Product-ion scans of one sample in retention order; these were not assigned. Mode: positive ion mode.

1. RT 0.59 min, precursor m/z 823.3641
over 50%: 437.192 | 10 to 50%: 409.161	823.362

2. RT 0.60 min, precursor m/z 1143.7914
over 50%: 376.258	393.285	768.535 | 10 to 50%: 751.508	1143.787

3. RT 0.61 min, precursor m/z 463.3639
over 50%: 88.114	463.363 | 10 to 50%: 376.258

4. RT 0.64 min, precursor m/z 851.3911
over 50%: 437.193 | 10 to 50%: 475.363	476.367	851.395 | up to 10%: 376.261

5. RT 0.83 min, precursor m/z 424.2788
over 50%: 239.150	407.334 | 10 to 50%: 88.115	133.085	215.114	231.115	277.122	278.181	289.178	333.183	351.184	383.161	390.286	407.147	407.245	407.272 | up to 10%: 190.052	337.243

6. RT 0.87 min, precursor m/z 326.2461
over 50%: 88.114 | 10 to 50%: 84.082	88.125	117.090	161.098	230.247	239.137	239.153	266.175	266.233	273.225	291.131	291.178	291.239	309.149	309.190	309.207	309.226

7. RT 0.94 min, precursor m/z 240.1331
over 50%: 127.086	240.136 | 10 to 50%: 85.041	149.024	180.977	195.122	198.121	223.122 | up to 10%: 84.085	89.061	139.054	153.106	157.092	158.151	163.081	170.124	177.049	223.159

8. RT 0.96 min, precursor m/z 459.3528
over 50%: 459.358 | 10 to 50%: 339.219	399.271	442.269 | up to 10%: 59.065	88.118	230.248	256.963	321.204	321.225	338.969	338.993	357.226	363.298	381.259	398.985	399.153	425.224

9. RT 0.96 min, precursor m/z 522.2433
over 50%: 505.221 | 10 to 50%: 105.071	265.110	385.165 | up to 10%: 88.114	100.109	119.046	164.012	191.063	381.243	435.268	487.221	505.267

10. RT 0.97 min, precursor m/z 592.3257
over 50%: 592.327 | 10 to 50%: 88.113	230.249	451.303	512.418 | up to 10%: 184.079	207.996	327.213	365.328	495.356	495.383	495.406	512.391	533.203	546.329	557.357	574.297	575.362

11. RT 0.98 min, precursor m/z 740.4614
over 50%: 230.248	740.464 | up to 10%: 184.073	545.333	555.358	680.321	680.361	722.329	722.360	722.388

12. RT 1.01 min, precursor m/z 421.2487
over 50%: 59.063	376.257	421.250 | 10 to 50%: 198.950	256.998	285.157	286.172	300.989	338.977	348.258	361.205	404.261 | up to 10%: 88.113	240.984	302.182	374.269	379.203	404.237

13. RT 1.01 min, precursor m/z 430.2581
over 50%: 88.113	430.259 | 10 to 50%: 102.126	230.247	269.262	333.304	350.324	372.322	384.339	413.200 | up to 10%: 100.114	102.133	107.057	413.250	413.285	413.313

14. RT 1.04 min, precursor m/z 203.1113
over 50%: 83.000	143.054	203.113 | 10 to 50%: 60.046	100.998	101.009	101.950	102.093	143.019	143.070	161.093	185.129 | up to 10%: 91.057	101.018	125.031	151.072	155.084	161.062

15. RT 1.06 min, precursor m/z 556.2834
over 50%: 511.224	556.279 | 10 to 50%: 257.137	371.228	380.140	393.144 | up to 10%: 89.062	119.088	133.085	177.111	215.049	228.134	398.161	415.278	433.175	522.284	522.301	539.434

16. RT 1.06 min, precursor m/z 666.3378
over 50%: 666.333 | 10 to 50%: 385.269	507.308	648.333 | up to 10%: 142.026	184.071	184.098	279.158	367.202	367.250	423.219	503.179	525.333	550.242	606.278	606.304	648.372	649.445

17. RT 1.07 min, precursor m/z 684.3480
over 50%: 507.309	648.323 | 10 to 50%: 508.318	666.351 | up to 10%: 184.075	274.266	281.055	338.093	341.014	385.263	429.088	499.308	525.339	543.326	623.109	648.384	649.311	666.395

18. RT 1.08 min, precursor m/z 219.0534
over 50%: 98.976 | 10 to 50%: 158.997	159.032	189.124 | up to 10%: 54.989	71.952	99.979	116.985	149.096	159.076	177.043	203.144

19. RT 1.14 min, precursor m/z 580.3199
over 50%: 580.318 | 10 to 50%: 88.114	302.146	439.306 | up to 10%: 131.079	274.280	301.136	301.150	339.275	339.287	364.259	519.163	530.170

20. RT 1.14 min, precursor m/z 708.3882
over 50%: 708.383 | 10 to 50%: 184.073	690.368 | up to 10%: 125.000	233.189	277.215	385.264	503.181	523.355	567.341	568.336	611.466	628.497	646.217	648.248	648.260	691.471	706.105

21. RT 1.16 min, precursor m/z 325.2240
over 50%: 325.228 | 10 to 50%: 176.107 | up to 10%: 55.058	59.062	84.089	88.114	133.091	133.101	150.029	180.176	206.093	208.170	220.977	226.215	228.197	242.190	266.189	280.172

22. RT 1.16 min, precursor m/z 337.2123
over 50%: 59.063	337.216 | 10 to 50%: 216.942	236.136	279.089 | up to 10%: 84.081	172.946	194.088	201.144	208.114	214.949	219.060	234.899	254.143	278.160	319.223

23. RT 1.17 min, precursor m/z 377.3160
over 50%: 256.964 | 10 to 50%: 304.226	317.015	377.315 | up to 10%: 123.117	214.951	274.979	279.052	294.188

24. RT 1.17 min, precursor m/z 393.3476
over 50%: 376.258 | 10 to 50%: 393.346 | up to 10%: 209.129	292.207	293.187	302.190	320.258

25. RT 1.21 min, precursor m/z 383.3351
over 50%: 383.331 | 10 to 50%: 325.227	355.167 | up to 10%: 59.061	88.114	130.933	172.976	176.103	278.991	301.140	322.984	322.993	324.189	325.284	338.997	342.207	355.198	366.300

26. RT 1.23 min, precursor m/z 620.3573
over 50%: 620.349 | 10 to 50%: 540.434	603.402 | up to 10%: 88.110	88.121	89.059	133.085	184.074	285.278	321.225	415.242	479.296	479.337	523.410	534.978	540.463	540.481	603.327

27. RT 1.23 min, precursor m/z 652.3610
over 50%: 652.351 | 10 to 50%: 184.072	511.303 | up to 10%: 124.997	201.074	367.188	385.276	549.194	564.236	592.226	635.368

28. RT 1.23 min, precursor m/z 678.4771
over 50%: 678.475 | 10 to 50%: 661.451 | up to 10%: 131.065	133.083	165.090	177.112	184.074	221.140	235.133	247.204	291.232	309.193	335.253	535.310	537.335	660.338	661.390	676.281

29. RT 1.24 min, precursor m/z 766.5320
over 50%: 766.529 | 10 to 50%: 749.504 | up to 10%: 133.087	177.108	184.075	221.141	247.202	274.268	291.229	353.211	581.388	661.451	708.376	730.419	748.362	748.408	763.968	764.100

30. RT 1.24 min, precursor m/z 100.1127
over 50%: 55.057	83.088	100.114 | up to 10%: 53.040

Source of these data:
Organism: Mus musculus
Genotype: db/db
Enos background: +/+
Health: diabetic
Material: retina
Dataset: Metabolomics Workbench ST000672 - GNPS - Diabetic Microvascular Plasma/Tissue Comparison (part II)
